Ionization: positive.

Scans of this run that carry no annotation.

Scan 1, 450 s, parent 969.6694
| m/z | rel. int. |
|---|---|
| 965.6190 | 1 |
| 965.7168 | 2 |
| 966.7219 | 1 |
| 967.6902 | 1 |
| 969.6691 | 100 |

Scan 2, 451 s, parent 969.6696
| m/z | rel. int. |
|---|---|
| 177.1116 | 1 |
| 481.3641 | 1 |
| 497.3595 | 1 |
| 523.3640 | 1 |
| 948.6917 | 1 |
| 965.5793 | 1 |
| 965.7185 | 2 |
| 966.6057 | 1 |
| 966.7297 | 1 |
| 967.6786 | 1 |
| 969.6696 | 100 |

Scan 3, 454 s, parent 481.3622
| m/z | rel. int. |
|---|---|
| 83.0855 | 2 |
| 85.0998 | 2 |
| 89.0680 | 1 |
| 95.0885 | 1 |
| 97.0995 | 2 |
| 98.1082 | 1 |
| 125.0952 | 2 |
| 133.0825 | 2 |
| 155.0987 | 1 |
| 171.0951 | 1 |
| 177.1117 | 1 |
| 189.1111 | 2 |
| 225.1574 | 2 |
| 239.2364 | 2 |
| 295.1133 | 1 |
| 311.3033 | 1 |
| 441.3275 | 1 |
| 478.3372 | 1 |
| 478.7923 | 1 |
| 479.3050 | 2 |
| 479.3514 | 12 |
| 481.3592 | 100 |

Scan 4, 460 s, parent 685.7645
| m/z | rel. int. |
|---|---|
| 89.0587 | 7 |
| 133.0853 | 11 |
| 144.0742 | 3 |
| 155.0986 | 2 |
| 166.0917 | 2 |
| 177.1105 | 8 |
| 210.1187 | 3 |
| 221.1350 | 2 |
| 232.1323 | 3 |
| 254.1361 | 2 |
| 313.2722 | 2 |
| 313.3090 | 2 |
| 377.2155 | 3 |
| 407.9370 | 2 |
| 455.3321 | 2 |
| 483.3701 | 3 |
| 682.4562 | 4 |
| 683.4384 | 3 |
| 683.5269 | 9 |
| 683.7747 | 9 |
| 684.1080 | 15 |
| 685.7627 | 100 |

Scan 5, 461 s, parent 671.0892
| m/z | rel. int. |
|---|---|
| 89.0612 | 3 |
| 133.0870 | 5 |
| 166.0944 | 3 |
| 188.1036 | 2 |
| 221.1400 | 2 |
| 353.2097 | 1 |
| 422.2437 | 1 |
| 656.4149 | 1 |
| 663.7571 | 5 |
| 664.4171 | 2 |
| 667.4415 | 3 |
| 667.4934 | 2 |
| 668.1295 | 1 |
| 668.4805 | 2 |
| 668.5176 | 2 |
| 668.9551 | 2 |
| 669.0996 | 8 |
| 669.4362 | 19 |
| 671.0863 | 100 |

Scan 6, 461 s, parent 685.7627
| m/z | rel. int. |
|---|---|
| 89.0597 | 11 |
| 124.0815 | 2 |
| 133.0851 | 8 |
| 171.1004 | 2 |
| 177.1120 | 7 |
| 188.1019 | 2 |
| 210.1143 | 4 |
| 221.1375 | 3 |
| 232.1296 | 3 |
| 265.1641 | 2 |
| 276.1555 | 2 |
| 357.3372 | 2 |
| 380.2950 | 3 |
| 657.3600 | 2 |
| 663.7685 | 3 |
| 678.1005 | 2 |
| 682.4702 | 3 |
| 683.4506 | 3 |
| 683.5258 | 11 |
| 683.7745 | 15 |
| 684.1120 | 11 |
| 685.7610 | 100 |

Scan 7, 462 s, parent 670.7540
| m/z | rel. int. |
|---|---|
| 89.0616 | 2 |
| 133.0856 | 9 |
| 177.1119 | 5 |
| 188.1021 | 1 |
| 199.1255 | 2 |
| 210.1154 | 2 |
| 221.1363 | 2 |
| 254.1370 | 2 |
| 336.2609 | 3 |
| 358.2651 | 3 |
| 421.2436 | 2 |
| 579.3281 | 2 |
| 663.4313 | 3 |
| 663.7598 | 2 |
| 667.4207 | 2 |
| 667.4635 | 2 |
| 667.5001 | 2 |
| 668.4453 | 2 |
| 669.0997 | 11 |
| 670.7531 | 100 |

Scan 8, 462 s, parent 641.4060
| m/z | rel. int. |
|---|---|
| 89.0603 | 10 |
| 102.0686 | 2 |
| 133.0846 | 7 |
| 144.0729 | 2 |
| 146.0950 | 3 |
| 166.0872 | 4 |
| 177.1122 | 11 |
| 188.1030 | 2 |
| 221.1357 | 2 |
| 232.1352 | 3 |
| 243.1568 | 2 |
| 287.1703 | 2 |
| 333.1770 | 2 |
| 358.2725 | 3 |
| 634.0747 | 2 |
| 634.4014 | 2 |
| 638.4675 | 2 |
| 639.3870 | 2 |
| 639.4520 | 3 |
| 639.5042 | 3 |
| 639.7514 | 14 |
| 641.4020 | 100 |

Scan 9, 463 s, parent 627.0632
| m/z | rel. int. |
|---|---|
| 89.0609 | 4 |
| 133.0854 | 5 |
| 144.0776 | 2 |
| 146.0948 | 2 |
| 166.0890 | 4 |
| 177.1122 | 4 |
| 188.1025 | 4 |
| 210.1186 | 2 |
| 232.1342 | 1 |
| 254.1452 | 1 |
| 276.1585 | 2 |
| 279.8177 | 1 |
| 535.3094 | 1 |
| 619.3984 | 3 |
| 619.7283 | 2 |
| 620.0638 | 1 |
| 623.0245 | 2 |
| 624.0300 | 7 |
| 624.7281 | 2 |
| 625.0764 | 10 |
| 625.4071 | 9 |
| 627.0603 | 100 |

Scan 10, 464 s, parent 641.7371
| m/z | rel. int. |
|---|---|
| 89.0595 | 7 |
| 133.0845 | 6 |
| 144.0772 | 4 |
| 166.0884 | 4 |
| 177.1123 | 6 |
| 188.1021 | 3 |
| 210.1171 | 3 |
| 221.1377 | 4 |
| 232.1297 | 2 |
| 254.1425 | 2 |
| 358.2702 | 2 |
| 380.2830 | 2 |
| 387.2049 | 3 |
| 626.7318 | 3 |
| 634.0684 | 3 |
| 634.4023 | 4 |
| 638.4489 | 2 |
| 639.4059 | 2 |
| 639.4979 | 4 |
| 639.7480 | 13 |
| 640.0882 | 7 |
| 641.7365 | 100 |

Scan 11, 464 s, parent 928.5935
| m/z | rel. int. |
|---|---|
| 89.0583 | 2 |
| 133.0853 | 2 |
| 159.1037 | 1 |
| 166.0904 | 2 |
| 177.1125 | 2 |
| 185.0555 | 1 |
| 377.2066 | 1 |
| 413.3787 | 1 |
| 447.2555 | 1 |
| 463.2442 | 1 |
| 528.3033 | 1 |
| 907.5830 | 1 |
| 911.5740 | 1 |
| 918.1139 | 1 |
| 918.6111 | 1 |
| 924.6271 | 2 |
| 925.1432 | 1 |
| 925.5349 | 1 |
| 925.6620 | 3 |
| 926.1177 | 10 |
| 926.6155 | 11 |
| 928.5938 | 100 |

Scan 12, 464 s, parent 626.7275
| m/z | rel. int. |
|---|---|
| 89.0608 | 6 |
| 133.0867 | 4 |
| 144.0766 | 2 |
| 146.0948 | 2 |
| 166.0914 | 4 |
| 177.1121 | 3 |
| 188.1001 | 4 |
| 210.1189 | 4 |
| 221.1395 | 2 |
| 232.1241 | 3 |
| 248.9162 | 2 |
| 287.1753 | 2 |
| 309.1666 | 2 |
| 349.2388 | 2 |
| 541.0128 | 3 |
| 559.0143 | 2 |
| 619.3923 | 4 |
| 623.0312 | 13 |
| 624.0297 | 9 |
| 624.4338 | 2 |
| 625.0726 | 10 |
| 626.7256 | 100 |

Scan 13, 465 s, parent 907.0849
| m/z | rel. int. |
|---|---|
| 89.0575 | 2 |
| 113.1337 | 1 |
| 133.0866 | 1 |
| 177.1130 | 2 |
| 385.3672 | 1 |
| 413.3414 | 1 |
| 873.5664 | 1 |
| 896.0886 | 1 |
| 903.5549 | 1 |
| 904.1060 | 8 |
| 904.6042 | 10 |
| 905.1024 | 5 |
| 907.0834 | 100 |

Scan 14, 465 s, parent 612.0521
| m/z | rel. int. |
|---|---|
| 85.1018 | 2 |
| 89.0604 | 5 |
| 117.0916 | 2 |
| 133.0853 | 7 |
| 146.0936 | 2 |
| 166.0883 | 2 |
| 177.1098 | 4 |
| 188.1019 | 2 |
| 210.1163 | 3 |
| 232.1314 | 2 |
| 265.1567 | 2 |
| 333.1884 | 2 |
| 336.2567 | 2 |
| 358.2678 | 2 |
| 421.2365 | 2 |
| 595.4807 | 2 |
| 604.7257 | 3 |
| 605.0602 | 3 |
| 605.3837 | 2 |
| 610.0461 | 2 |
| 610.4019 | 8 |
| 612.0518 | 100 |

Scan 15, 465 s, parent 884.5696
| m/z | rel. int. |
|---|---|
| 85.0986 | 1 |
| 89.0605 | 3 |
| 133.0845 | 1 |
| 144.0795 | 1 |
| 161.1192 | 1 |
| 166.0916 | 1 |
| 177.1092 | 1 |
| 221.1336 | 1 |
| 243.1517 | 1 |
| 265.1637 | 1 |
| 375.2030 | 1 |
| 873.5684 | 1 |
| 880.6091 | 2 |
| 881.5817 | 1 |
| 881.6329 | 2 |
| 882.0905 | 10 |
| 882.5946 | 10 |
| 884.5668 | 100 |

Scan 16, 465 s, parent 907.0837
| m/z | rel. int. |
|---|---|
| 85.0998 | 1 |
| 89.0608 | 3 |
| 124.0803 | 1 |
| 131.0709 | 1 |
| 133.0856 | 3 |
| 144.0752 | 1 |
| 166.0894 | 2 |
| 227.1992 | 1 |
| 287.1862 | 1 |
| 333.1980 | 1 |
| 377.2129 | 1 |
| 453.3484 | 1 |
| 863.0477 | 1 |
| 873.5818 | 1 |
| 874.0883 | 1 |
| 874.5794 | 1 |
| 896.0784 | 1 |
| 903.5949 | 1 |
| 904.1036 | 12 |
| 904.6024 | 8 |
| 905.1061 | 4 |
| 907.0815 | 100 |

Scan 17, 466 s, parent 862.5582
| m/z | rel. int. |
|---|---|
| 89.0597 | 1 |
| 97.1007 | 1 |
| 124.0807 | 1 |
| 133.0847 | 1 |
| 166.0912 | 1 |
| 177.1127 | 2 |
| 178.1147 | 1 |
| 221.1381 | 1 |
| 243.1527 | 1 |
| 287.1431 | 1 |
| 309.1922 | 1 |
| 333.1902 | 1 |
| 341.3380 | 1 |
| 851.5671 | 1 |
| 852.5707 | 1 |
| 858.5787 | 1 |
| 859.5462 | 1 |
| 859.5881 | 1 |
| 860.0763 | 9 |
| 860.5785 | 12 |
| 862.5552 | 100 |

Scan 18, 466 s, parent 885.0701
| m/z | rel. int. |
|---|---|
| 89.0600 | 2 |
| 133.0847 | 2 |
| 166.0886 | 1 |
| 177.1113 | 2 |
| 221.1357 | 1 |
| 232.1289 | 1 |
| 243.1491 | 1 |
| 275.2001 | 1 |
| 851.5576 | 1 |
| 852.0647 | 1 |
| 873.5671 | 1 |
| 874.5622 | 1 |
| 880.6127 | 7 |
| 881.6066 | 8 |
| 882.0909 | 12 |
| 882.5885 | 11 |
| 882.9072 | 1 |
| 883.0930 | 6 |
| 883.5153 | 1 |
| 885.0704 | 100 |

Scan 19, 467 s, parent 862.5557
| m/z | rel. int. |
|---|---|
| 89.0609 | 1 |
| 133.0845 | 3 |
| 177.1116 | 2 |
| 221.1391 | 1 |
| 265.1667 | 1 |
| 312.2952 | 1 |
| 341.3435 | 1 |
| 385.3701 | 1 |
| 830.0544 | 1 |
| 851.5605 | 1 |
| 852.0620 | 1 |
| 858.6132 | 1 |
| 859.5386 | 1 |
| 860.0757 | 16 |
| 860.5809 | 14 |
| 862.5546 | 100 |

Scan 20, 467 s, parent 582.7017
| m/z | rel. int. |
|---|---|
| 85.1011 | 2 |
| 89.0604 | 5 |
| 117.0911 | 2 |
| 133.0854 | 5 |
| 144.0768 | 3 |
| 166.0888 | 2 |
| 177.1124 | 4 |
| 188.1013 | 2 |
| 210.1178 | 2 |
| 221.1182 | 2 |
| 221.1357 | 2 |
| 232.1252 | 2 |
| 254.1396 | 2 |
| 265.1433 | 2 |
| 276.1552 | 2 |
| 279.8169 | 1 |
| 377.2175 | 2 |
| 575.3723 | 2 |
| 575.7030 | 2 |
| 580.6953 | 2 |
| 581.0432 | 5 |
| 582.7004 | 100 |

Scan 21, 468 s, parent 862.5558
| m/z | rel. int. |
|---|---|
| 89.0606 | 1 |
| 133.0869 | 3 |
| 177.1131 | 2 |
| 221.1378 | 2 |
| 309.1900 | 1 |
| 311.2963 | 2 |
| 312.2988 | 1 |
| 333.1889 | 1 |
| 377.2149 | 1 |
| 397.3332 | 1 |
| 796.5181 | 1 |
| 818.5386 | 1 |
| 829.5422 | 1 |
| 830.0491 | 1 |
| 830.5574 | 1 |
| 858.8472 | 1 |
| 859.5518 | 1 |
| 860.0772 | 10 |
| 860.4519 | 1 |
| 860.5771 | 11 |
| 860.6721 | 1 |
| 862.5540 | 100 |

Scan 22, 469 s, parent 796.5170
| m/z | rel. int. |
|---|---|
| 89.0596 | 2 |
| 133.0855 | 2 |
| 177.1124 | 2 |
| 199.1259 | 1 |
| 221.1372 | 1 |
| 243.1488 | 1 |
| 265.1645 | 1 |
| 341.3416 | 1 |
| 764.0130 | 1 |
| 785.5166 | 1 |
| 786.0262 | 1 |
| 792.5540 | 12 |
| 793.5549 | 6 |
| 794.0384 | 14 |
| 794.5414 | 16 |
| 796.5161 | 100 |

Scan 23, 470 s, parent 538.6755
| m/z | rel. int. |
|---|---|
| 89.0599 | 10 |
| 102.0690 | 1 |
| 117.0882 | 2 |
| 124.0814 | 2 |
| 133.0851 | 7 |
| 144.0772 | 4 |
| 155.0957 | 2 |
| 166.0901 | 7 |
| 177.1128 | 5 |
| 188.1038 | 5 |
| 210.1158 | 4 |
| 221.1392 | 2 |
| 232.1321 | 2 |
| 254.1443 | 4 |
| 265.1425 | 1 |
| 353.1954 | 1 |
| 358.2670 | 2 |
| 421.2311 | 1 |
| 463.2535 | 1 |
| 531.3481 | 1 |
| 536.6629 | 2 |
| 538.6740 | 100 |

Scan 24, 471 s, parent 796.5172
| m/z | rel. int. |
|---|---|
| 85.0997 | 1 |
| 89.0600 | 4 |
| 102.0674 | 1 |
| 133.0847 | 4 |
| 166.0879 | 1 |
| 177.1120 | 3 |
| 199.1265 | 1 |
| 221.1400 | 1 |
| 232.1266 | 1 |
| 265.1661 | 1 |
| 309.1925 | 1 |
| 333.1917 | 1 |
| 377.2159 | 1 |
| 763.5057 | 2 |
| 764.0120 | 1 |
| 764.5114 | 1 |
| 786.0385 | 1 |
| 792.5518 | 17 |
| 793.5544 | 8 |
| 794.0412 | 9 |
| 794.5397 | 9 |
| 796.5153 | 100 |

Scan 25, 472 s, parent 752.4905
| m/z | rel. int. |
|---|---|
| 89.0606 | 2 |
| 133.0863 | 2 |
| 177.1121 | 2 |
| 199.1279 | 1 |
| 221.1392 | 2 |
| 243.1519 | 1 |
| 265.1650 | 1 |
| 719.4850 | 1 |
| 719.9896 | 1 |
| 741.5007 | 2 |
| 742.0002 | 1 |
| 742.5032 | 1 |
| 748.5269 | 9 |
| 749.5297 | 5 |
| 750.0126 | 15 |
| 750.5143 | 14 |
| 752.4900 | 100 |

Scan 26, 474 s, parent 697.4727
| m/z | rel. int. |
|---|---|
| 89.0597 | 98 |
| 133.0852 | 85 |
| 166.0891 | 30 |
| 177.1126 | 46 |
| 188.1037 | 42 |
| 210.1155 | 33 |
| 221.1375 | 23 |
| 232.1281 | 39 |
| 254.1416 | 29 |
| 276.1545 | 29 |
| 311.2957 | 100 |
| 312.2979 | 27 |
| 336.2568 | 21 |
| 358.2723 | 23 |
| 377.2093 | 22 |
| 380.2847 | 23 |
| 402.2957 | 22 |
| 571.3313 | 22 |
| 694.4418 | 38 |
| 694.9408 | 23 |
| 695.4996 | 19 |
| 697.4713 | 56 |

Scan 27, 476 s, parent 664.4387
| m/z | rel. int. |
|---|---|
| 89.0601 | 2 |
| 133.0854 | 3 |
| 155.0982 | 1 |
| 177.1118 | 3 |
| 199.1254 | 1 |
| 221.1385 | 2 |
| 243.1540 | 1 |
| 254.1412 | 1 |
| 265.1657 | 1 |
| 527.3071 | 1 |
| 538.3282 | 1 |
| 631.4396 | 1 |
| 653.4446 | 2 |
| 653.9514 | 1 |
| 654.4522 | 1 |
| 660.4693 | 2 |
| 661.4765 | 3 |
| 661.9603 | 10 |
| 662.4620 | 8 |
| 664.4377 | 100 |

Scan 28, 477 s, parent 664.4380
| m/z | rel. int. |
|---|---|
| 89.0606 | 3 |
| 133.0859 | 4 |
| 155.0994 | 1 |
| 177.1120 | 3 |
| 199.1264 | 1 |
| 210.1160 | 1 |
| 221.1404 | 1 |
| 232.1301 | 1 |
| 243.1500 | 1 |
| 254.1453 | 1 |
| 265.1696 | 1 |
| 276.1548 | 1 |
| 631.4453 | 1 |
| 631.9447 | 1 |
| 653.4492 | 2 |
| 653.9493 | 2 |
| 654.4503 | 1 |
| 660.4756 | 2 |
| 661.4741 | 4 |
| 661.9597 | 8 |
| 662.4635 | 8 |
| 664.4373 | 100 |

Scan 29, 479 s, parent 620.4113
| m/z | rel. int. |
|---|---|
| 89.0595 | 3 |
| 133.0854 | 3 |
| 155.0990 | 1 |
| 177.1121 | 3 |
| 199.1238 | 1 |
| 210.1162 | 1 |
| 221.1388 | 1 |
| 243.1531 | 1 |
| 269.9362 | 1 |
| 331.9511 | 1 |
| 455.9879 | 1 |
| 475.9904 | 1 |
| 477.9903 | 1 |
| 540.0048 | 3 |
| 558.0188 | 1 |
| 609.4199 | 3 |
| 609.9227 | 2 |
| 610.4247 | 1 |
| 617.4485 | 3 |
| 617.9343 | 7 |
| 618.4349 | 5 |
| 620.4107 | 100 |

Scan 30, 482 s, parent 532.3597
| m/z | rel. int. |
|---|---|
| 85.1022 | 1 |
| 89.0596 | 5 |
| 90.0633 | 1 |
| 102.0683 | 1 |
| 124.0807 | 1 |
| 133.0853 | 7 |
| 144.0749 | 1 |
| 155.0987 | 2 |
| 166.0892 | 1 |
| 177.1116 | 5 |
| 199.1249 | 1 |
| 221.1392 | 2 |
| 232.1313 | 1 |
| 276.1544 | 1 |
| 395.2247 | 1 |
| 395.7309 | 1 |
| 521.3647 | 2 |
| 521.8730 | 2 |
| 529.4005 | 1 |
| 529.8763 | 1 |
| 530.3810 | 1 |
| 532.3591 | 100 |
